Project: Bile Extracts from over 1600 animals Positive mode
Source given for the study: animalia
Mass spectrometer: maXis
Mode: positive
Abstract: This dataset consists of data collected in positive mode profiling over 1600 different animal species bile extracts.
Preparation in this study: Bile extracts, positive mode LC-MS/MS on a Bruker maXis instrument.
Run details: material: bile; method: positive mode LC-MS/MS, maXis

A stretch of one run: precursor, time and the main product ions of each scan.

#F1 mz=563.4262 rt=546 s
Ion m/z;RA
563.428;100.0
226.946;7.9
158.962;5.8
560.437;4.4
560.478;3.8
298.093;3.3
493.404;2.6
216.926;2.5
264.176;2.4
248.885;2.2
561.376;2.2
561.223;1.9
175.957;1.7
561.442;1.7
306.265;1.7
217.008;1.6
380.257;1.6
175.014;1.5
366.213;1.5
137.034;1.5
294.908;1.5
521.196;1.5

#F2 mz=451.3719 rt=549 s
Ion m/z;RA
451.373;100.0
187.039;12.1
182.162;5.2
140.078;5.1
149.008;4.9
172.216;4.9
240.243;4.8
183.160;4.7
449.365;4.6

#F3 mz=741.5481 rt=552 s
Ion m/z;RA
741.548;100.0
216.920;3.6
226.953;2.0
158.962;1.4
206.896;1.1
218.919;1.0
739.518;0.9
200.952;0.9
352.896;0.8
342.854;0.7
402.822;0.7
274.878;0.7
255.229;0.6
410.858;0.6
739.572;0.5
149.019;0.5
738.506;0.5

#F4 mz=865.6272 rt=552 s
Ion m/z;RA
865.618;100.0
216.924;16.4
226.949;8.4
218.922;6.8
158.964;4.9
402.819;4.5
690.497;4.4
342.868;4.1
200.957;3.9
332.837;3.7
586.722;3.5
404.819;3.4
394.767;3.4
437.179;3.3
472.908;3.3
301.132;3.2
733.561;3.2
373.960;3.1
274.855;3.0
206.901;2.9
294.936;2.8
493.384;2.7

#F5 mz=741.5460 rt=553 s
Ion m/z;RA
741.548;100.0
226.948;15.5
216.920;11.8
200.951;9.0
158.960;4.8
218.921;4.6
208.895;4.3
206.901;3.2
605.425;3.0
605.495;2.9
284.911;2.6
344.872;2.3
307.233;2.3
324.144;2.3
352.916;2.3
738.552;2.3
232.898;2.2
686.419;2.2
122.105;2.0
268.939;2.0
336.928;2.0
337.002;2.0

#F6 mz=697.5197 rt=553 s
Ion m/z;RA
697.519;100.0
218.921;0.7
216.920;0.5

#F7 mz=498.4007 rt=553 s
Ion m/z;RA
498.401;100.0
226.952;34.4
158.962;23.1
470.407;14.5
204.116;5.1
457.341;4.3
294.942;3.9
191.106;3.7
191.085;3.5
496.317;3.4
190.094;3.0
382.273;2.6
495.263;2.6
455.322;2.6
471.420;2.5
495.375;2.3
496.503;2.3
192.115;2.2
493.128;2.1
216.906;2.1
471.383;2.0

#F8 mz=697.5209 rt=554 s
Ion m/z;RA
697.519;100.0
347.252;0.8
469.309;0.6
625.477;0.6
319.221;0.6

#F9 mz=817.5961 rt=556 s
Ion m/z;RA
817.595;100.0
426.284;6.9
425.275;5.3
415.281;5.2
184.078;4.8
416.288;3.6
426.320;3.2
815.560;2.7
425.231;2.7
681.458;2.7
682.442;2.5
683.560;2.5
118.079;2.3
441.232;2.1
813.624;2.0
146.983;1.9
203.187;1.9
815.435;1.9

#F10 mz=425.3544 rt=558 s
Ion m/z;RA
425.357;100.0
423.386;18.8
422.381;9.4
134.090;8.2
337.268;6.7
336.274;5.5
158.970;5.2
289.119;4.8
422.143;3.9
226.933;3.8
328.293;3.0
251.149;3.0
207.989;3.0
95.085;2.8
255.101;2.8
422.330;2.7
125.133;2.7
311.262;2.7

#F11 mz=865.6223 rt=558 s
Ion m/z;RA
865.626;100.0
226.951;6.0
158.963;5.3
216.924;3.9
394.866;3.7
206.893;3.4
266.829;3.2
625.518;3.0
270.986;2.7
733.554;2.6
495.296;2.5
269.153;2.4
342.868;2.3
402.821;2.3
863.679;2.3

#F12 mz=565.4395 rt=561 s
Ion m/z;RA
565.441;100.0
226.950;1.7
158.962;1.2

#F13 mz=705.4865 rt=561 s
Ion m/z;RA
226.948;100.0
702.562;26.1
158.963;24.4
362.906;22.1
702.518;20.6
703.499;20.3
216.925;18.8
102.130;13.6
218.922;13.1
499.383;12.6
147.121;12.5
703.424;12.5
229.013;12.3
701.554;12.1
284.904;11.0
125.067;10.9
347.258;9.6
175.034;9.0
321.257;8.6
135.005;8.3
260.944;8.2
341.271;8.1

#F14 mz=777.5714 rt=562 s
Ion m/z;RA
777.567;100.0
226.952;7.4
216.919;4.6
497.308;2.8
266.847;2.6
241.078;2.6
310.876;2.6
775.590;2.5
522.304;2.3
200.957;1.8
140.081;1.7
276.875;1.7
505.183;1.6
270.978;1.6
487.784;1.6
436.877;1.6
592.812;1.6
304.974;1.5
447.284;1.5
158.958;1.5
186.876;1.4
410.943;1.4

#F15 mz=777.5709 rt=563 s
Ion m/z;RA
777.567;100.0
226.954;6.0
216.927;4.6
521.308;2.9
135.003;2.4
347.263;2.4
176.057;2.0
775.561;2.0
775.503;1.9
377.191;1.8
308.933;1.8
278.896;1.7
200.950;1.7
604.461;1.6
437.865;1.6
300.287;1.5
328.887;1.5
352.890;1.5
152.969;1.5
271.326;1.5
549.458;1.5
218.918;1.4

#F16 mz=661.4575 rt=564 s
Ion m/z;RA
216.917;100.0
659.536;72.4
659.483;53.7
381.316;46.7
200.957;45.5
270.962;40.7
658.495;38.4
268.958;37.7
457.375;37.7
260.939;36.6
497.407;36.2
264.859;35.8
407.184;32.5
321.249;31.0
535.420;29.9
265.171;29.5
131.073;28.7
435.253;28.7
457.326;28.7
382.912;28.4
482.140;28.4
226.946;27.3

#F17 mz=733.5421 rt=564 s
Ion m/z;RA
733.543;100.0
216.923;6.0
184.070;3.8
200.953;3.4
731.527;2.6
226.935;2.5
134.998;2.1
206.895;2.0
256.816;1.8
270.995;1.7
413.338;1.6
342.866;1.4
218.902;1.4
731.456;1.4
560.465;1.3
153.133;1.2
344.869;1.2
351.194;1.2
307.267;1.2
414.339;1.2

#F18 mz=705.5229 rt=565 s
Ion m/z;RA
226.942;100.0
158.963;91.8
703.550;48.7
216.924;46.4
703.421;38.8
560.504;38.5
294.935;32.2
628.526;28.6
703.928;26.0
309.255;25.3
209.153;24.7
218.915;23.7
468.299;22.4
255.194;22.0
292.907;22.0

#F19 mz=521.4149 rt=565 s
Ion m/z;RA
521.417;100.0
264.265;8.2
140.051;3.5
265.262;2.7
282.262;2.4
483.368;2.1
200.951;1.7
153.107;1.7
134.997;1.6
113.001;1.6
190.918;1.6
249.908;1.5
298.324;1.5
519.497;1.4
519.351;1.4
483.328;1.3
252.276;1.3
268.222;1.3
519.418;1.3
206.896;1.3
138.089;1.3
250.159;1.2

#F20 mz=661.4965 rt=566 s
Ion m/z;RA
661.500;100.0
216.922;2.7
381.246;2.0
158.965;1.8
206.896;1.5
200.951;1.5
216.878;1.2
590.468;1.2
226.937;1.2
659.518;1.1
590.422;1.1
659.421;1.0
659.457;0.9
601.419;0.9
659.580;0.8
595.210;0.8
341.851;0.7
522.431;0.7
601.474;0.7
605.463;0.7
123.039;0.7
389.354;0.7

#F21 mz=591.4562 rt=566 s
Ion m/z;RA
591.454;100.0
200.955;8.3
521.407;4.2
589.459;3.8
200.992;2.7
216.919;2.7
190.924;2.4
589.409;2.3
135.000;2.1
366.048;2.1
409.126;2.1
511.286;2.1
182.081;2.1
160.935;2.1
239.153;2.1
321.220;2.1
322.151;2.0
158.957;2.0
270.975;2.0

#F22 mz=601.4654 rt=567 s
Ion m/z;RA
601.463;100.0
200.951;11.0
216.926;4.3
599.398;1.9
190.920;1.8
135.004;1.7
399.107;1.4
226.947;1.3
599.448;1.3
205.040;1.2
196.861;1.1
487.439;1.1
208.882;1.1
598.793;1.1
326.891;1.1
256.229;1.1
347.308;1.1

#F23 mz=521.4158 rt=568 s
Ion m/z;RA
521.410;100.0
519.365;20.6
518.471;18.0
177.059;16.3
483.307;15.4
184.978;12.5
321.243;12.3
481.302;12.2
479.363;11.7
302.160;11.5

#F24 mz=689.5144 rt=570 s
Ion m/z;RA
689.513;100.0
687.513;27.3
226.950;22.1
158.963;10.3
216.921;9.1
687.425;4.2
135.002;3.4
164.924;2.9
631.475;2.9
218.926;2.2
561.471;2.1
176.056;1.9
216.886;1.8
174.002;1.7
200.932;1.6
361.300;1.6
425.354;1.6
344.976;1.6
651.498;1.6
357.163;1.5
169.122;1.5
687.203;1.5

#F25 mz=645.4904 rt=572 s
Ion m/z;RA
645.491;100.0
643.489;12.2
164.919;4.6
142.936;3.9
232.912;3.4
216.925;3.0
588.466;2.6
226.952;2.4
507.287;2.2
643.302;1.9
643.378;1.9
294.976;1.8
150.131;1.7

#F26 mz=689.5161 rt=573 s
Ion m/z;RA
689.514;100.0
216.923;7.7
226.952;5.1
687.516;3.7
218.915;3.3
687.455;2.7
321.212;2.4
158.966;2.0
629.459;1.9
686.463;1.8

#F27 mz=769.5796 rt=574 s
Ion m/z;RA
769.579;100.0
226.955;6.9
216.923;1.7
158.967;1.1
218.922;1.0
767.477;0.7
767.551;0.7
362.932;0.6
294.931;0.6
767.345;0.6
256.827;0.6
699.472;0.6
206.890;0.6
711.526;0.6
650.488;0.5
158.933;0.5
766.147;0.5
683.352;0.5
243.939;0.5
766.484;0.5

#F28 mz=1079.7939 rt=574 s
Ion m/z;RA
1079.797;100.0
226.950;13.9
216.923;8.0
604.776;6.8
200.954;5.1
616.837;5.1
352.886;4.6
819.512;4.5
430.903;4.2
216.884;4.0
270.945;4.0
770.848;3.8
243.933;3.7
339.270;3.7
340.283;3.6
480.843;3.5
675.911;3.5
964.566;3.5
218.883;3.4
600.891;3.4
673.691;3.4
489.087;3.3

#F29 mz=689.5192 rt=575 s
Ion m/z;RA
689.514;100.0
226.952;33.7
216.920;23.5
218.922;8.2
687.506;8.0
686.435;5.6
420.880;4.4
352.899;4.4
621.462;4.1
172.023;3.9
388.281;3.6
158.920;3.2
226.919;3.1
184.074;3.0
298.033;3.0
136.003;2.9
162.101;2.8
208.893;2.8
687.357;2.7
239.085;2.7
458.380;2.7

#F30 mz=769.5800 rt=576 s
Ion m/z;RA
769.580;100.0
226.947;17.3
216.917;7.9
158.964;5.9
362.922;4.2
767.579;3.5
164.919;3.2
232.912;3.1
294.943;2.9
733.467;2.8
200.953;2.8
767.152;2.7
207.113;2.4
327.229;2.2
226.906;2.2
656.530;2.0
312.012;2.0
766.120;1.8
713.527;1.8
410.853;1.7
419.215;1.7
765.636;1.7

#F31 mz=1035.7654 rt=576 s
Ion m/z;RA
1035.767;100.0
216.925;8.7
226.945;7.6
352.889;3.9
354.886;3.2
488.884;3.0
498.898;2.3
420.875;2.2
402.803;2.0
430.912;1.8
312.014;1.7
987.741;1.6
362.907;1.6
832.571;1.6
295.173;1.6
777.548;1.6
832.531;1.6
274.876;1.5
260.920;1.5
712.534;1.4
634.626;1.4
247.253;1.4

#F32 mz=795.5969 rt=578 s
Ion m/z;RA
795.598;100.0
655.521;19.6
216.926;16.0
793.562;12.7
656.535;11.2
200.951;8.8
135.005;6.9
184.072;5.9
270.974;5.7
657.525;5.7
459.240;5.4
441.223;5.2
216.901;4.8
226.932;4.0
146.979;3.8
238.079;3.8
460.252;3.8

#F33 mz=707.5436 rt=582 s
Ion m/z;RA
707.542;100.0
705.509;3.1
637.498;1.0
639.498;0.7
638.519;0.6

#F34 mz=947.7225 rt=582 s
Ion m/z;RA
947.719;100.0
216.911;5.8
226.957;4.6
943.695;2.6
944.742;2.4
158.965;2.1
217.193;2.1
943.571;2.1

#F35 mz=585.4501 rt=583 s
Ion m/z;RA
529.384;100.0
583.472;99.0
327.223;72.2
333.155;66.4
583.413;51.2
175.070;47.8
175.023;37.6
241.196;35.6
459.254;34.2
582.472;34.2
244.130;33.2
301.209;33.2

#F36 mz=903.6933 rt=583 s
Ion m/z;RA
903.692;100.0
226.951;1.4
216.923;1.0
341.259;0.6
384.295;0.6
901.633;0.6

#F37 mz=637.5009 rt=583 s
Ion m/z;RA
637.501;100.0
283.263;0.7
226.952;0.7

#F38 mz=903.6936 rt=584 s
Ion m/z;RA
903.692;100.0
226.950;2.9
430.919;1.6
218.912;1.3
901.622;1.3
780.570;1.2
775.566;1.1
216.918;1.1
759.821;1.1
250.864;1.0
561.996;1.0
497.943;0.9
144.991;0.9

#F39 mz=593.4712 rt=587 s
Ion m/z;RA
593.471;100.0

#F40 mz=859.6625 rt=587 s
Ion m/z;RA
859.664;100.0
216.920;6.4
226.951;5.4
593.477;3.9
593.439;3.3
294.936;2.5
218.901;2.5
270.982;2.5
232.898;2.3
158.961;2.2
594.496;2.2
158.941;2.2
373.090;2.1
146.981;2.1
488.847;2.1
107.962;2.0
200.955;2.0
362.921;1.9
287.037;1.9
527.409;1.9
498.783;1.8
307.255;1.8

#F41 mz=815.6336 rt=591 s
Ion m/z;RA
815.640;100.0
226.949;12.9
216.922;11.1
206.894;9.9
813.634;5.6
158.953;4.7
352.897;4.2
274.880;3.5
813.695;3.4
200.948;3.3
463.219;3.3
270.985;3.1
336.893;2.9
208.890;2.9
294.936;2.8
676.532;2.6
284.915;2.6
403.836;2.5
420.880;2.5
813.503;2.4
176.059;2.4
349.287;2.3

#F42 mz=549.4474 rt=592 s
Ion m/z;RA
549.450;100.0
216.919;80.0
218.919;40.4
226.943;28.5
158.962;21.7
142.923;18.8
148.984;14.7
200.951;13.1
206.890;12.8
192.923;10.7
261.055;10.5
291.089;10.5
156.996;10.4
226.898;10.2
210.879;9.9

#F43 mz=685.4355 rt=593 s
Ion m/z;RA
685.435;100.0

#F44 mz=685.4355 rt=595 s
Ion m/z;RA
685.436;100.0

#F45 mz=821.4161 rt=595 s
Ion m/z;RA
685.438;100.0
686.442;41.4
687.442;11.8
158.965;6.5
216.923;5.6
226.949;4.9
688.452;4.8

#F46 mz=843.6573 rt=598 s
Ion m/z;RA
841.648;100.0
843.648;67.1
840.660;55.3
226.950;20.8
216.916;15.7
185.126;9.7
777.576;7.0
840.528;7.0
218.916;7.0
777.527;5.8
841.481;5.7
176.045;5.5
686.407;5.2
208.883;5.0
106.987;4.8
374.232;4.7
140.105;4.6
841.133;4.6
685.446;4.5
198.998;4.3
696.210;4.1
180.106;4.0

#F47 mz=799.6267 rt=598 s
Ion m/z;RA
799.628;100.0
797.612;24.2
216.922;4.8
685.431;2.7
394.878;2.0
796.575;2.0
200.958;2.0
228.203;2.0
460.230;1.8
797.434;1.8
226.957;1.7
274.886;1.6
293.170;1.5
388.981;1.4
733.538;1.4
441.222;1.4
624.255;1.4
206.881;1.3
796.527;1.3
136.075;1.3
334.818;1.2
392.293;1.2

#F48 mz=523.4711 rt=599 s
Ion m/z;RA
523.467;100.0
135.001;5.3
218.911;4.9
521.426;4.8
184.981;4.2
216.920;4.2

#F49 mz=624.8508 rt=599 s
Ion m/z;RA
622.032;100.0
216.922;93.6
226.950;93.5
158.964;53.7
623.025;42.2
540.020;17.4
218.913;16.7
226.907;14.0
477.982;11.2
294.949;10.9
351.953;10.5
413.976;9.5
540.993;8.9
162.053;8.6
218.869;8.6
227.962;8.3
455.992;8.2
283.050;8.1
496.013;7.9
621.919;7.8
248.927;7.1
539.913;7.1

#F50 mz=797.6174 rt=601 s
Ion m/z;RA
797.608;100.0
226.950;14.8
216.923;5.9
270.979;5.2
227.959;4.6
459.204;3.6
430.934;3.5
227.192;3.5
206.887;3.2
208.888;3.1
449.311;3.1
459.250;3.1
795.675;3.0
184.058;2.9
607.383;2.8
226.907;2.6
658.579;2.6
795.614;2.6
217.936;2.5
727.574;2.5

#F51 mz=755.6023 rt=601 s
Ion m/z;RA
755.600;100.0
753.586;24.6
226.950;4.4
218.920;4.2
216.924;1.8
685.450;1.6
685.333;1.4
158.957;1.4
685.416;1.3
352.894;1.3
200.956;1.2
687.373;1.2
687.548;1.0
250.117;1.0

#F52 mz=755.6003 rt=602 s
Ion m/z;RA
755.603;100.0
753.584;95.3
218.915;5.6
753.413;5.0
216.923;4.5

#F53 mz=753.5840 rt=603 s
Ion m/z;RA
753.587;100.0
216.925;8.2
226.948;4.9
615.465;3.0
218.917;2.2
410.860;1.9
344.865;1.5
218.891;1.5
298.018;1.4
158.974;1.4
284.915;1.4
750.518;1.4
420.871;1.4
206.898;1.3
352.895;1.3
685.401;1.2
132.977;1.2
226.897;1.1
208.898;1.1
158.911;1.0
751.451;1.0
348.992;1.0

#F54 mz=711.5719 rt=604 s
Ion m/z;RA
711.571;100.0
709.560;18.9
641.511;2.5
577.456;1.7
176.063;1.2
709.376;1.1
226.947;1.0
642.525;0.9
709.313;0.9
216.922;0.9
158.964;0.8
228.210;0.8

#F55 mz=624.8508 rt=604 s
Ion m/z;RA
622.030;100.0
226.952;90.8
216.921;70.2
158.964;25.8
539.999;21.3
623.039;19.4
622.986;10.7
218.917;10.3
478.000;10.2
455.994;9.7
393.976;9.4
227.946;9.1
621.910;8.1
269.935;7.4
245.938;7.1
541.015;6.8
477.963;6.0
284.905;5.9
558.027;5.9
218.055;5.4
292.906;5.4
268.967;5.3

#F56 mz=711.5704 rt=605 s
Ion m/z;RA
709.558;100.0
711.571;48.6

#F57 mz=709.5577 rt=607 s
Ion m/z;RA
709.557;100.0
226.956;1.8
641.507;1.2
216.917;0.6
706.528;0.6
134.999;0.6
420.886;0.6
707.449;0.6
707.525;0.5
294.942;0.5
226.908;0.5

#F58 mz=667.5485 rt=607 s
Ion m/z;RA
667.545;100.0
665.533;25.0
665.446;2.8
311.289;2.6
200.949;2.5
665.391;1.4
226.945;1.3
312.297;1.1

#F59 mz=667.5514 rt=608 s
Ion m/z;RA
667.549;100.0
665.536;66.4
311.296;3.7
665.393;2.7

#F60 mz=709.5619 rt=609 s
Ion m/z;RA
709.561;100.0
226.954;25.8
176.064;7.5
216.928;6.3
706.533;5.5
706.488;5.0
707.529;4.0
584.768;3.6
174.020;3.6
218.917;3.4
241.060;3.3
463.167;3.2
671.355;3.2
311.009;3.1
580.043;3.1
162.050;3.1
311.251;3.1

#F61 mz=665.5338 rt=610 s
Ion m/z;RA
665.532;100.0
311.299;0.9
226.954;0.5

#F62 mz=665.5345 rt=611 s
Ion m/z;RA
665.531;100.0
311.286;4.4
200.951;1.9
216.920;1.3
663.485;0.8
256.959;0.8
312.302;0.8
662.475;0.7
226.942;0.7
275.206;0.6
663.519;0.6
381.263;0.6
175.026;0.6
465.354;0.6
627.353;0.5
311.229;0.5
150.099;0.5

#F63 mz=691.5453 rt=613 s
Ion m/z;RA
691.547;100.0
226.949;61.4
216.919;47.4
689.511;40.6
158.961;17.1
621.495;15.5
218.912;11.6
622.508;8.5
621.424;7.3
352.884;6.9
216.891;6.9
135.006;6.6
284.909;5.8
227.926;5.3
418.981;5.1
287.115;4.3
688.462;4.3
217.130;4.2
